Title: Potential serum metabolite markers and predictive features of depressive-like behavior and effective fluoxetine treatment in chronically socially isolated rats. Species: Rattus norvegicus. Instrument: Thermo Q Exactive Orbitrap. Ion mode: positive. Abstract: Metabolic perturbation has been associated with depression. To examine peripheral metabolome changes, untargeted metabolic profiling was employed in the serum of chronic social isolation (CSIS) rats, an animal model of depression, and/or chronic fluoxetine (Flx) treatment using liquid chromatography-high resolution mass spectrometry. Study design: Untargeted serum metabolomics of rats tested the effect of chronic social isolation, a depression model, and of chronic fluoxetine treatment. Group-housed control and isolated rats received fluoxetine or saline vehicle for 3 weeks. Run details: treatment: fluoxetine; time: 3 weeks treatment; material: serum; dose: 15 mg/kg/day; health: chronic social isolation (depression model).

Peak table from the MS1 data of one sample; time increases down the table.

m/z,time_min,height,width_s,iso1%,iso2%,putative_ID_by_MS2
211.0120,11.21,3.9e6,13,-,-,
577.9092,11.21,3.6e6,13,-,-,
164.0287,11.21,2.7e6,13,-,-,
105.0422,11.26,2.2e8,36,5,-,
226.9511,11.26,2.1e8,42,3,1,
90.9765,11.26,1.4e8,29,1,-,
158.9638,11.26,9.5e7,39,2,1,
294.9383,11.26,4.5e7,45,5,-,
135.0026,11.26,3.3e6,45,-,-,
172.9794,11.26,2.8e6,42,-,-,
64.0159,11.32,2.5e8,13,4,-,
134.0186,11.32,4.5e7,13,-,-,
269.9930,11.32,2.4e7,13,-,-,
300.0035,11.32,2.0e7,13,-,-,
120.0653,11.32,1.1e7,10,4,-,C4H10NO3+
473.9550,11.32,7.9e6,13,-,-,
405.9675,11.32,6.8e6,13,-,-,
232.0163,11.32,6.2e6,13,-,-,
367.9907,11.32,5.6e6,13,-,-,
541.9423,11.32,5.5e6,13,-,-,
435.9782,11.32,5.3e6,13,-,-,
337.9802,11.32,5.2e6,13,-,-,
503.9654,11.32,4.8e6,13,-,-,
677.9164,11.32,4.1e6,13,-,-,
609.9294,11.32,4.0e6,13,-,-,
571.9527,11.32,3.6e6,13,-,-,
202.0059,11.32,3.4e6,13,-,-,
81.0447,11.32,3.2e6,16,-,-,C4H5N2+
745.9034,11.32,3.0e6,13,-,-,
813.8906,11.32,2.4e6,13,-,-,
639.9397,11.32,2.4e6,13,-,-,
165.0324,11.32,2.3e6,13,-,-,
91.0581,11.32,2.2e6,20,9,-,
707.9270,11.32,2.0e6,13,-,-,
132.0766,11.43,3.1e8,10,-,-,C4H10N3O2+
64.0159,11.43,2.8e8,16,-,-,
154.0584,11.43,6.2e7,10,4,-,
176.0403,11.43,4.7e7,13,4,-,
312.0147,11.43,1.2e7,13,-,-,
244.0275,11.43,7.1e6,13,-,-,
240.9665,11.43,5.8e6,45,5,-,
219.0712,11.43,5.7e6,13,-,-,
380.0020,11.43,5.3e6,13,-,-,
447.9894,11.43,4.9e6,13,-,-,
197.0893,11.43,4.7e6,13,-,-,
515.9769,11.43,4.4e6,13,-,-,
376.9411,11.43,3.7e6,42,-,-,
175.1074,11.43,2.8e6,13,-,-,
114.0660,11.43,2.6e6,26,-,-,
226.9465,11.43,2.1e6,29,-,-,
362.9256,11.48,6.1e7,42,5,2,
430.9131,11.48,5.6e7,42,6,3,
770.8490,11.48,1.3e7,36,12,4,
512.9159,11.48,3.1e6,39,12,-,
648.8903,11.48,2.6e6,36,-,-,
498.9004,11.53,3.8e7,42,8,3,
566.8875,11.53,2.9e7,42,9,3,
634.8747,11.53,2.4e7,42,10,4,
702.8619,11.53,1.7e7,42,10,3,
838.8361,11.53,9.7e6,36,13,4,
444.9284,11.53,3.9e6,45,-,-,
804.8429,11.53,3.6e6,19,11,-,
736.8555,11.53,3.1e6,23,11,-,
668.8681,11.53,2.9e6,26,10,-,
580.9030,11.53,2.7e6,39,12,-,
308.9537,11.53,2.3e6,45,8,-,
600.8811,11.53,2.2e6,23,8,-,
872.8302,11.53,2.1e6,23,16,-,
64.0159,11.59,2.2e8,13,-,-,
64.0159,11.69,1.8e8,16,-,-,
118.0609,11.69,9.2e6,13,-,-,
281.9930,11.69,8.4e6,10,6,-,
162.0247,11.69,4.4e6,13,-,-,
349.9803,11.69,3.7e6,10,-,-,
417.9676,11.69,3.6e6,10,-,-,
140.0428,11.69,2.8e6,13,-,-,
485.9550,11.69,2.7e6,10,-,-,
553.9423,11.69,2.1e6,10,-,-,
83.0602,11.75,8.6e7,32,-,-,
90.9765,11.75,7.3e7,19,-,-,
173.0295,11.75,2.4e7,13,5,-,
214.0058,11.75,9.8e6,10,-,-,
192.0240,11.75,8.5e6,10,5,-,
148.0601,11.75,5.2e6,10,-,-,C5H9NO4 [M+H]+
309.0037,11.75,4.8e6,13,-,-,
130.0690,11.75,3.8e6,13,-,-,
81.0446,11.86,6.6e6,39,-,-,C4H5N2+
230.0952,11.91,5.1e6,10,10,-,Ergothioneine; C9H16N3O2S [M]+
462.9889,11.91,3.2e6,10,-,-,
191.0399,11.96,1.5e8,13,6,1,
327.0142,11.96,1.4e7,13,-,-,
259.0270,11.96,1.4e7,13,-,-,
427.0777,11.96,8.0e6,10,-,-,
76.0391,11.96,5.8e6,13,11,-,
252.0770,11.96,5.3e6,13,10,-,
395.0015,11.96,5.0e6,10,-,-,
84.0636,11.96,4.1e6,46,-,-,
95.0602,11.96,2.9e6,307,-,-,C5H7N2+
100.0755,11.96,2.5e6,45,-,-,
147.0761,12.02,2.2e8,13,6,1,Glutamine; C5H10N2O3 [M+H]+
130.0497,12.02,1.5e8,13,3,1,
359.0904,12.02,1.9e7,10,-,-,
84.0442,12.02,1.3e7,13,-,-,C4H6NO+
171.0760,12.02,9.9e6,13,8,-,
337.1084,12.02,8.5e6,10,-,-,
120.0030,12.02,5.6e6,13,-,-,
151.0474,12.02,3.7e6,13,-,-,
170.0613,12.02,2.7e6,13,-,-,
113.1071,12.02,2.5e6,19,6,-,1;4-Diazabicyclo[2.2.2]octane; C6H12N2 [M+H]+
101.0708,12.02,2.4e6,13,-,-,
166.0530,12.07,7.3e6,13,5,5,Methionine sulfoxide; C5H11NO3S [M+H]+
188.0348,12.07,4.1e6,13,-,-,
210.0167,12.07,3.1e6,13,-,-,
106.0495,12.13,8.0e6,13,-,-,C3H7NO3 [M+H]+
81.0447,12.13,5.4e6,20,-,-,
83.0602,12.18,6.8e7,33,-,-,
133.0606,12.18,3.4e7,10,4,-,
150.0135,12.18,7.6e6,16,3,-,
177.0243,12.18,6.3e6,13,-,-,
118.0860,12.18,5.2e6,36,6,-,
106.0497,12.24,7.3e7,13,3,1,C3H7NO3 [M+H]+
212.1002,12.24,6.8e6,10,-,-,
190.1183,12.24,4.7e6,13,-,-,
88.0392,12.24,3.5e6,13,3,-,
110.0568,12.24,2.7e6,13,-,-,
60.0446,12.24,2.4e6,13,-,-,
118.0861,12.51,4.4e6,30,-,-,
129.1020,12.62,2.3e6,17,6,-,C6H13N2O+
83.0603,12.68,6.8e7,30,6,-,
205.0816,12.68,6.8e6,13,8,-,Glutamylglycine; C7H12N2O5 [M+H]+
176.1027,12.73,6.4e7,10,6,-,Citrulline; C6H13N3O3 [M+H]+
159.0762,12.73,4.4e7,10,7,-,
198.0846,12.73,2.2e7,13,6,-,
113.0707,12.73,3.7e6,10,6,-,C5H9N2O+
81.0447,12.79,6.9e6,40,-,-,
132.1017,12.79,2.2e6,40,-,-,
83.0602,12.95,6.1e7,26,-,-,
118.0860,12.95,3.8e6,50,-,-,
100.0755,13.00,3.9e6,36,-,-,
216.0627,13.00,3.1e6,13,-,-,
276.1184,13.06,6.7e6,13,11,-,C10H18N3O6+
182.9848,13.11,2.0e6,90,4,-,
81.0447,13.17,6.2e6,47,-,-,
84.0635,13.17,3.0e6,33,-,-,
255.0639,13.33,3.5e6,10,-,-,
83.0602,13.44,5.4e7,20,-,-,
632.8158,13.56,7.6e6,14,63,-,
83.0602,13.89,8.9e7,30,5,-,
245.1853,13.89,2.4e6,13,13,-,C12H25N2O3+
258.1095,13.95,2.0e8,17,9,1,C8H21NO6P+
280.0912,13.95,2.5e7,17,9,1,C8H20NNaO6P+
537.1936,13.95,1.1e7,17,16,3,C16H40N2NaO12P2+
81.0446,13.95,6.0e6,13,-,-,
515.2116,13.95,5.3e6,13,17,-,C16H41N2O12P2+
118.0860,13.95,3.1e6,37,-,-,
104.1068,13.95,2.5e6,36,6,-,C5H14NO+
132.1016,13.95,2.4e6,30,-,-,
184.0729,13.95,1.9e6,17,5,-,C5H15NO4P+
83.0602,14.00,8.5e7,13,5,-,
84.0635,14.22,3.6e6,49,-,-,
81.0447,14.28,6.3e6,102,-,-,C4H5N2+
245.1853,14.50,3.9e6,13,12,-,C12H25N2O3+
203.1499,14.66,1.1e7,26,-,-,C8H18N4O2 [M+H]+
100.0755,14.72,3.1e6,80,-,-,
151.0350,14.77,4.1e6,69,12,14,
83.0602,15.38,6.5e7,43,-,-,
188.1390,15.38,2.3e7,13,8,1,NIL; C8H17N3O2 [M+H]+
189.1343,15.43,2.1e6,13,7,-,
83.0603,15.49,5.2e7,10,-,-,
174.1233,15.77,3.6e6,13,7,-,
170.0920,15.88,2.3e7,17,8,-,
124.0866,15.88,5.3e6,17,6,-,C6H10N3+
189.1341,15.93,4.8e6,23,8,-,C7H17N4O2+
83.0602,15.99,7.2e7,33,5,-,C4H7N2+
118.0860,15.99,2.1e6,33,-,-,
81.0446,16.10,5.4e6,36,5,2,C4H5N2+
156.0765,16.15,1.8e8,13,7,-,
110.0711,16.15,4.5e7,13,6,-,C5H8N3+
165.0876,16.15,3.2e7,13,-,-,
118.0789,16.15,1.1e7,13,-,-,
178.0582,16.15,3.7e6,20,10,-,
83.0602,16.21,7.4e7,29,5,-,C4H7N2+
161.1281,16.37,1.5e7,13,7,-,N-Methyllysine; C7H16N2O2 [M+H]+
130.0860,16.37,2.8e6,13,6,-,C6H12NO2+
118.0860,16.37,2.0e6,307,-,-,C5H12NO2+
175.1433,16.42,1.1e7,13,8,-,C8H19N2O2+
175.1187,16.48,3.3e8,16,7,1,Arginine; C6H14N4O2 [M+H]+
185.1267,16.48,1.7e7,16,-,-,
349.2294,16.48,7.3e6,13,12,3,C12H29N8O4+
130.0972,16.48,5.4e6,13,4,25,
176.1160,16.48,4.9e6,16,6,-,
158.0921,16.48,4.8e6,13,7,-,C6H12N3O2+
116.0704,16.48,4.3e6,23,-,-,C5H10NO2+
197.1004,16.48,2.5e6,16,6,-,
83.0602,16.59,7.2e7,39,-,-,C4H7N2+
170.0921,16.64,4.9e7,13,8,-,C7H12N3O2+
191.1386,16.64,4.7e6,13,9,-,C8H19N2O3+
74.0963,16.75,1.9e6,52,-,-,
147.1125,16.86,3.2e8,16,0,-,
130.0860,16.86,1.6e8,16,7,-,C6H12NO2+
148.1157,16.86,2.1e7,16,2,-,
84.0805,16.86,1.8e7,10,2,-,
155.1265,16.86,1.1e7,16,-,-,
129.1020,16.86,5.9e6,16,-,-,
137.1031,16.86,4.6e6,16,-,-,
100.0755,16.97,3.8e6,135,-,-,C5H10NO+
246.1806,17.08,5.1e6,13,12,-,
241.1288,17.14,2.6e6,13,10,-,C10H17N4O3+
83.0602,17.19,6.6e7,26,5,-,C4H7N2+
115.0863,17.19,2.2e6,17,14,-,C5H11N2O+
83.0602,17.25,6.3e7,13,5,-,C4H7N2+
133.0969,17.25,4.7e7,13,6,-,
116.0703,17.25,2.6e7,13,6,-,
100.0755,17.25,3.9e6,26,-,-,
146.1649,17.25,2.7e6,49,-,-,spermidine; C7H19N3 [M+H]+
164.0735,17.25,2.2e6,13,8,-,C6H14NO2S+
95.0602,17.25,2.0e6,89,-,-,C5H7N2+
189.1594,17.30,1.0e8,16,10,-,Nepsilon;nepsilon;nepsilon-trimethyllysine; C9H20N2O2 [M+H]+
70.0651,17.30,3.6e6,13,5,-,
83.0603,17.36,5.1e7,13,6,-,C4H7N2+
83.0602,17.74,4.4e7,13,-,-,
146.1649,17.74,3.2e6,46,8,-,spermidine; C7H19N3 [M+H]+
100.0755,17.85,5.7e6,20,-,-,C5H10NO+
100.0755,18.01,4.5e6,46,-,-,C5H10NO+
81.0447,18.01,4.4e6,23,-,-,
309.1649,18.12,4.1e6,13,12,2,
83.0602,18.18,4.7e7,23,-,-,
146.1649,18.18,3.1e6,33,-,-,spermidine; C7H19N3 [M+H]+
81.0447,18.62,4.5e6,39,-,-,
74.0964,18.62,2.2e6,13,-,-,
100.0755,18.73,3.5e6,20,-,-,C5H10NO+
84.0636,18.73,2.2e6,66,-,-,
83.0603,18.89,4.3e7,20,-,-,
146.1649,18.95,2.8e6,23,-,-,spermidine; C7H19N3 [M+H]+
74.0963,19.00,2.2e6,30,-,-,
83.0603,19.06,4.3e7,13,5,-,
100.0755,19.06,3.9e6,26,-,-,C5H10NO+
81.0447,19.06,3.7e6,20,-,-,
100.0755,19.33,5.4e6,20,-,-,
74.0963,19.45,2.5e6,56,-,-,
146.1649,19.45,2.5e6,83,-,-,spermidine; C7H19N3 [M+H]+
83.0602,19.50,4.3e7,17,5,-,
95.0602,19.61,3.1e6,13,-,-,
83.0602,19.67,5.1e7,26,5,-,
112.0867,19.72,2.2e7,16,6,-,Histamine; C5H9N3 [M+H]+
83.0602,20.05,4.4e7,13,-,-,
167.0125,20.11,9.1e6,20,5,1,
181.0281,20.11,2.4e6,36,6,-,
208.0390,20.16,2.0e6,33,8,-,
83.0602,20.22,4.8e7,26,-,-,
83.0602,20.27,4.8e7,10,-,-,
167.0125,20.27,7.6e6,13,-,-,
83.0603,20.55,3.1e7,16,-,-,
100.0755,20.60,4.6e6,20,-,-,C5H10NO+
81.0447,20.87,3.8e6,13,-,-,
83.0602,21.10,5.0e7,27,5,-,
238.0988,21.10,1.2e7,900,14,31,Ketamine; C13H16ClNO [M+H]+
100.0755,21.10,4.2e6,56,6,-,C5H10NO+
123.0853,21.10,2.9e6,323,9,-,
224.0832,21.10,1.9e6,538,-,-,C12H15ClNO+
74.0963,21.15,2.8e6,43,5,-,
74.0964,21.37,2.2e6,16,-,-,
83.0603,21.54,4.6e7,36,5,-,
81.0448,21.59,4.1e6,13,-,-,
100.0755,21.59,3.4e6,13,-,-,C5H10NO+
72.0807,21.59,2.1e6,23,5,-,
74.0964,21.59,2.0e6,26,-,-,
84.0636,21.81,2.2e6,16,-,-,
81.0447,21.92,3.5e6,17,-,-,
83.0603,22.20,4.6e7,46,-,-,C4H7N2+
100.0755,22.20,4.8e6,23,-,-,C5H10NO+
100.0755,22.36,4.9e6,13,-,-,C5H10NO+
104.1068,22.36,1.9e6,56,-,-,C5H14NO [M]+
83.0604,22.80,3.5e7,20,6,-,
100.0755,22.91,3.9e6,43,-,-,C5H10NO+
123.0853,22.97,2.4e6,96,-,-,
74.0963,22.97,2.2e6,26,-,-,
197.0004,23.02,1.9e6,30,5,-,
182.9848,23.08,3.4e6,30,4,-,
84.0636,23.13,2.2e6,20,-,-,
74.0963,23.30,2.3e6,16,-,-,
81.0447,23.52,3.7e6,26,-,-,
100.0756,23.52,3.4e6,23,-,-,C5H10NO+
83.0602,23.73,4.9e7,26,-,-,
123.0852,23.73,2.4e6,139,-,-,
104.1068,23.73,1.9e6,36,-,-,
83.0602,24.07,4.3e7,20,-,-,
100.0755,24.07,3.7e6,13,-,-,C5H10NO+
74.0963,24.07,2.0e6,13,-,-,
100.0755,24.23,3.6e6,13,-,-,C5H10NO+
100.0755,24.46,4.4e6,26,-,-,C5H10NO+
83.0602,24.51,4.9e7,33,5,-,
81.0447,24.57,4.5e6,16,-,-,
83.0602,24.73,5.2e7,26,-,-,
100.0755,24.78,4.4e6,59,-,-,C5H10NO+
74.0963,24.84,2.1e6,23,-,-,
74.0963,25.11,1.9e6,10,-,-,
74.0963,25.33,2.0e6,30,-,-,
81.0447,25.39,5.3e6,16,-,-,
83.0602,25.44,6.0e7,33,-,-,
95.0602,25.66,2.3e6,172,-,-,C5H7N2+
100.0755,25.83,3.0e6,26,-,-,C5H10NO+
83.0602,25.94,6.0e7,26,-,-,
95.0602,25.99,2.5e6,36,-,-,C5H7N2+
83.0602,26.21,6.0e7,30,-,-,
83.0603,26.76,6.8e7,30,5,-,
104.1068,26.82,2.6e6,60,-,-,C5H14NO [M]+
95.0602,26.87,3.0e6,40,-,-,C5H7N2+
81.0447,27.10,6.9e6,17,-,-,
100.0756,27.21,4.0e6,17,-,-,C5H10NO+
81.0447,27.76,8.3e6,60,4,1,
83.0602,27.82,9.4e7,30,5,-,
95.0602,27.82,3.6e6,60,-,-,C5H7N2+
104.1068,27.82,3.1e6,57,6,-,C5H14NO+
81.0447,28.10,7.0e6,17,-,-,
100.0755,28.10,5.0e6,24,-,-,C5H10NO+
83.0602,28.49,1.0e8,40,-,-,
100.0755,28.60,7.0e6,44,5,-,C5H10NO+
104.1068,28.60,2.8e6,27,-,-,
83.0602,28.77,1.1e8,20,5,-,
100.0756,28.89,5.3e6,20,-,-,C5H10NO+
83.0602,29.06,1.0e8,51,-,-,
95.0602,29.28,2.9e6,30,-,-,
104.1068,29.34,3.7e6,31,-,-,C5H14NO [M]+
81.0447,29.39,6.5e6,34,-,-,
84.0636,29.39,5.0e6,65,-,-,
95.0602,29.45,2.3e6,10,-,-,
100.0755,29.57,5.3e6,24,-,-,C5H10NO+
81.0448,29.96,6.3e6,14,-,-,
95.0602,29.96,2.9e6,38,-,-,
81.0447,30.08,6.2e6,45,-,-,
95.0602,30.25,2.8e6,17,-,-,
83.0603,30.31,5.6e7,14,-,-,
81.0448,30.37,5.2e6,17,5,-,
100.0755,30.37,2.5e6,14,-,-,
83.0602,30.48,4.9e7,38,-,-,
84.0636,31.07,2.4e6,85,-,-,
81.0447,31.13,6.0e6,53,-,-,
95.0602,31.13,2.7e6,21,-,-,
95.0602,31.54,2.5e6,32,-,-,C5H7N2+
83.0602,31.60,4.7e7,39,-,-,
100.0755,31.72,3.0e6,109,-,-,C5H10NO+
83.0602,32.02,4.4e7,14,-,-,
83.0603,32.20,3.9e7,14,6,-,
95.0602,32.49,2.4e6,46,-,-,
